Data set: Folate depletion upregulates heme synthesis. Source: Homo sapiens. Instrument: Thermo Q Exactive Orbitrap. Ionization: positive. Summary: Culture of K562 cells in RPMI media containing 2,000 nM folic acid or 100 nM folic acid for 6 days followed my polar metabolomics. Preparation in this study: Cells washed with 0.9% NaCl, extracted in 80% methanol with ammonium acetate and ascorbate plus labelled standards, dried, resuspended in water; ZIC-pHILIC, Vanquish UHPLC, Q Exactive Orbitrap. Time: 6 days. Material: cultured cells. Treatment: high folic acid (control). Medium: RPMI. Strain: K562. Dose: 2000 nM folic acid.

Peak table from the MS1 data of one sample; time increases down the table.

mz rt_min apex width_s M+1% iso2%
245.006 2.69 9.0e5 19 - -
187.024 2.69 7.6e5 13 - -
168.123 2.69 7.2e5 11 - -
140.071 2.69 6.9e5 34 - -
91.054 2.69 6.9e5 17 - -
340.124 2.69 6.4e5 30 - -
317.048 2.69 5.4e5 17 - -
129.066 2.69 4.9e5 9 - -
323.088 2.69 4.8e5 28 - -
334.077 2.69 4.2e5 15 - -
89.060 2.69 4.1e5 9 - -
350.048 2.69 3.9e5 13 - -
124.039 2.69 3.5e5 15 - -
229.999 2.69 3.2e5 11 - -
344.097 2.69 3.2e5 67 - -
402.103 2.69 2.8e5 21 - -
328.066 2.72 1.4e6 19 - -
113.023 2.72 1.3e6 17 - -
129.018 2.72 1.2e6 17 - -
285.001 2.72 1.2e6 15 - -
76.039 2.72 1.0e6 24 - -
229.090 2.72 6.9e5 21 - -
297.072 2.72 5.9e5 24 - -
352.088 2.72 5.5e5 21 - -
229.022 2.72 5.4e5 9 - -
121.040 2.72 5.1e5 11 - -
279.119 2.72 4.9e5 32 - -
157.050 2.72 4.6e5 15 - -
299.101 2.72 3.7e5 15 - -
282.108 2.72 3.6e5 19 - -
159.077 2.72 3.0e5 11 - -
209.066 2.72 2.9e5 11 - -
146.165 2.72 2.6e5 13 - -
199.181 2.72 2.5e5 15 - -
156.029 2.76 1.7e6 21 - -
325.103 2.76 1.7e6 19 - -
210.076 2.76 1.4e6 17 - -
373.124 2.76 1.3e6 24 - -
146.045 2.76 1.2e6 13 - -
217.107 2.76 1.1e6 24 - -
